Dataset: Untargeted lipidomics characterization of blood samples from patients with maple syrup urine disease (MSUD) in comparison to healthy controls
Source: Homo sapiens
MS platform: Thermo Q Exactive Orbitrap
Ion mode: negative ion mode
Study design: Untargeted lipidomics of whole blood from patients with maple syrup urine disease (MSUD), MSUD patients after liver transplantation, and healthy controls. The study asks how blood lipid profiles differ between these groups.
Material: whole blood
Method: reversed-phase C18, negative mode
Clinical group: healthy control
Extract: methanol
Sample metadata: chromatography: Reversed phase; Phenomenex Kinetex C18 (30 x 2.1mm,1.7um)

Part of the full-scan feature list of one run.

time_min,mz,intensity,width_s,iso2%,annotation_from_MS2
3.50,734.631,6.9e5,4,-,
3.50,782.603,5.9e5,8,-,
3.50,708.595,5.7e5,4,-,
3.50,703.550,5.2e5,10,-,
3.50,664.590,4.5e5,5,-,
3.50,856.689,4.4e5,4,-,
3.50,988.775,3.1e5,5,-,
3.52,873.707,9.8e7,4,16,
3.52,899.722,4.5e6,5,-,
3.52,799.668,2.9e6,5,14,
3.52,724.647,1.1e6,4,-,C44H86NO6-
3.52,955.710,8.0e5,6,19,
3.52,680.577,7.7e5,4,-,
3.52,698.631,7.5e5,3,-,C42H84NO6-
3.52,832.622,6.5e5,4,-,
3.52,808.621,5.4e5,4,-,
3.54,651.605,6.0e6,4,-,
3.54,692.620,3.6e6,5,-,
3.54,739.589,3.5e6,5,16,
3.54,666.605,1.6e6,5,14,
3.54,849.663,1.4e6,5,38,
3.54,870.705,9.0e5,4,-,
3.54,876.680,8.8e5,7,-,
3.54,742.658,3.9e5,3,-,
3.54,1447.965,3.5e5,3,-,
3.55,887.723,6.0e6,4,17,
3.55,655.552,1.1e6,2,-,
3.55,763.589,4.1e5,6,-,
3.55,945.739,3.4e5,7,-,
3.56,706.636,5.8e7,3,-,
3.56,680.620,2.1e7,3,20,
3.56,709.610,6.0e6,4,-,
3.56,646.614,5.8e6,3,-,
3.56,682.591,4.9e6,4,-,
3.56,683.595,4.5e6,3,17,
3.56,681.568,2.4e6,3,-,
3.56,620.598,2.3e6,3,-,
3.56,656.576,2.0e6,3,30,
3.56,736.647,8.9e5,3,-,
3.56,1449.978,4.6e5,3,34,
3.58,732.652,1.9e6,3,-,
3.58,664.625,7.4e5,4,-,
3.58,810.639,5.0e5,3,-,
3.58,784.623,4.5e5,4,-,
3.60,901.738,1.4e7,4,17,
3.60,694.636,7.9e6,4,16,
3.60,726.662,1.5e6,3,-,
3.60,720.651,1.5e6,4,-,
3.60,697.611,1.2e6,3,-,
3.60,947.755,1.1e6,4,23,
3.60,877.688,9.4e5,8,39,
3.60,634.614,8.8e5,4,15,
3.60,617.482,8.1e5,10,17,
3.60,904.709,7.1e5,4,22,
3.60,305.198,6.5e5,71,-,
3.60,930.716,5.3e5,4,-,
3.60,827.700,4.7e5,4,-,
3.60,914.721,4.7e5,6,-,
3.60,690.641,4.2e5,6,-,
3.60,983.741,3.5e5,3,-,
3.60,670.592,1.2e6,3,-,
3.60,973.770,3.5e5,5,-,
3.62,982.785,7.1e5,4,18,
3.63,708.651,4.5e7,3,17,
3.63,711.626,6.0e6,3,13,
3.63,684.607,5.8e6,4,36,
3.63,648.629,4.7e6,3,14,
3.63,734.667,3.5e6,4,-,
3.63,666.641,1.1e6,4,-,
3.63,808.613,7.2e5,3,20,
3.63,738.665,5.3e5,3,-,
3.63,737.642,4.4e5,4,-,
3.63,674.645,3.5e5,4,-,
3.63,929.742,3.4e5,4,-,
3.64,692.657,2.3e6,3,-,
3.64,1016.806,3.9e5,3,31,
3.65,722.667,2.4e6,3,24,
3.65,723.594,1.1e6,3,13,
3.66,686.626,6.1e5,2,49,
3.66,932.732,5.2e5,4,36,PC 42:0; C50H100NO8P [M+CH3COO]-
3.66,680.657,4.1e5,3,-,
3.66,698.623,3.5e5,3,36,
3.67,931.761,8.7e5,3,-,
3.68,694.673,4.6e6,3,13,
3.68,736.683,4.3e6,2,21,
3.68,739.658,6.7e5,2,-,
3.68,676.661,3.8e5,3,23,
3.70,933.776,4.2e5,4,-,
3.70,720.688,3.5e5,2,-,
3.71,708.688,3.9e5,3,12,
3.73,701.595,1.5e6,13,-,
3.74,722.704,4.4e5,2,12,
3.80,715.611,3.9e5,13,-,
3.82,913.706,3.6e5,3,-,
3.82,863.691,3.4e5,3,45,
3.83,889.706,8.2e5,3,42,
3.83,913.751,5.9e5,3,-,
3.84,916.726,4.8e5,3,-,
3.84,915.720,4.8e5,3,-,
3.85,939.766,3.8e5,4,-,
3.87,915.766,1.3e6,3,-,
3.87,891.722,1.1e6,2,51,
3.88,941.781,7.4e5,3,-,
3.88,917.735,6.7e5,3,-,
3.88,918.740,6.3e5,3,-,
3.90,235.973,4.8e5,40,-,
3.90,184.097,3.8e5,62,-,
3.90,171.102,3.4e5,32,-,
3.90,129.054,3.7e5,12,-,
3.91,917.782,1.4e6,3,15,
3.92,893.738,1.1e6,4,47,
3.92,943.797,8.2e5,3,-,
3.93,919.752,7.4e5,3,-,
3.93,920.756,6.9e5,3,31,
3.97,311.169,5.3e6,62,5,C17H27O3S-
3.97,325.184,5.2e6,62,4,C18H29O3S-
3.97,339.200,3.4e6,62,4,
3.97,297.153,1.7e6,62,6,C16H25O3S-
3.97,265.148,5.3e5,63,-,
3.97,922.773,4.9e5,3,32,
3.97,389.310,3.5e6,58,3,
3.97,284.268,8.6e5,68,-,
4.72,217.003,9.1e5,4,-,
4.73,201.025,1.2e6,5,14,
4.73,234.976,9.3e5,6,38,
4.74,141.016,3.1e6,7,1,
4.75,158.974,9.0e5,70,3,
